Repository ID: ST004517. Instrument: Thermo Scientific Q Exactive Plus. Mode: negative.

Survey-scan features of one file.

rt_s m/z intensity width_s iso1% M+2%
532 443.1748 1.5e5 5 27 -
532 263.1291 1.1e5 3 - -
533 319.1224 2.0e5 3 16 -
533 1043.6267 2.0e5 3 51 20
533 319.1304 1.3e5 4 18 -
533 431.2112 1.0e5 3 25 -
534 315.1354 1.8e5 4 - -
535 359.1713 1.9e5 6 18 -
535 245.1395 6.6e5 5 13 -
535 197.0821 1.7e5 4 11 -
536 287.0563 2.8e5 4 16 -
537 146.9660 6.1e5 13 - -
537 319.1663 2.1e5 5 17 -
537 257.1661 1.1e5 5 21 -
537 365.1718 9.7e4 6 21 -
537 596.2761 2.6e5 4 67 -
537 271.1553 1.2e5 5 13 -
537 815.4156 9.5e4 8 44 14
538 380.9922 1.0e6 4 16 4
538 1133.6397 1.3e5 6 - -
538 883.5266 9.7e4 3 43 -
539 1163.6873 6.1e5 3 55 22
539 229.1082 1.1e6 3 11 -
539 749.2780 1.3e5 3 38 -
539 1087.6334 1.6e5 3 52 16
540 333.1459 3.1e5 4 16 -
540 429.1953 1.9e5 3 23 -
540 617.2617 9.5e4 4 35 -
541 389.1243 1.3e5 3 22 -
542 517.2291 3.0e5 3 29 6
543 380.1464 4.0e5 3 19 -
543 231.1603 1.7e5 3 12 -
543 501.2164 1.5e5 3 28 -
543 487.1822 1.5e5 4 23 -
544 187.8612 2.7e5 86 - -
544 563.2346 6.2e5 3 27 7
544 447.2059 1.2e5 3 21 -
545 189.8582 1.7e5 87 - -
545 266.6067 1.1e5 11 - -
545 581.2714 9.8e4 3 60 -
546 357.1016 4.7e5 3 18 4
546 255.1142 2.2e5 3 18 -
546 1131.6610 1.4e5 3 49 20
546 927.5556 1.1e5 3 43 11
548 331.1191 8.4e5 4 18 2
549 360.1852 2.3e5 3 19 5
550 453.2857 1.8e5 3 29 -
550 631.2771 1.3e5 3 41 -
550 407.2802 1.2e5 3 24 -
551 223.1340 4.8e5 3 12 -
551 429.1952 2.7e5 4 22 -
551 443.1744 2.5e5 3 23 -
551 330.1196 1.4e5 3 - -
551 146.9660 6.9e5 8 - -
551 466.2922 4.3e5 4 26 5
551 231.1602 3.7e5 3 13 -
551 364.1601 1.8e5 3 38 -
551 696.3071 1.0e5 5 45 -
552 398.1642 6.3e5 4 19 4
552 514.2844 4.3e5 4 30 4
552 1175.6873 1.1e5 4 51 23
552 321.0381 1.0e5 4 17 -
552 112.9856 1.1e6 47 - -
552 561.2551 3.1e5 3 30 -
552 912.5491 1.2e5 3 52 -
552 159.1027 9.7e4 4 - -
554 971.5652 1.4e5 3 53 18
554 503.2800 7.8e5 3 26 -
554 238.1088 1.7e5 3 13 -
554 531.2087 1.4e5 3 25 -
554 494.2891 9.3e4 8 30 -
554 607.2610 7.1e5 4 30 7
554 281.1032 4.7e5 3 15 -
555 350.0128 1.2e5 6 16 -
555 464.0992 1.2e5 4 27 -
555 146.9660 6.1e5 2 - -
556 445.1903 5.6e5 3 24 4
556 427.1796 2.5e5 3 25 -
556 727.3759 2.5e5 10 37 10
557 160.8421 1.1e5 54 - -
557 162.8392 9.6e4 50 - -
557 431.2109 6.0e5 3 23 4
557 345.2284 3.4e5 4 20 -
557 896.5541 1.1e5 3 57 19
558 364.1404 2.7e5 3 19 -
558 347.1502 1.9e5 4 21 -
558 483.2367 1.3e5 6 27 -
558 386.1612 9.4e4 3 26 -
558 500.2690 2.7e5 3 30 -
558 317.1970 1.3e5 3 17 -
559 698.3080 1.4e5 4 73 -
560 101.9809 1.1e5 46 - -
560 749.2780 1.1e5 5 46 11
560 1015.5933 1.4e5 3 53 17
560 269.1760 1.3e5 4 21 -
560 865.4603 9.8e4 4 49 15
561 146.9660 6.2e5 8 - -
561 585.2343 1.4e5 5 40 8
561 605.2815 2.2e5 3 30 10
563 450.2532 2.5e5 5 21 4
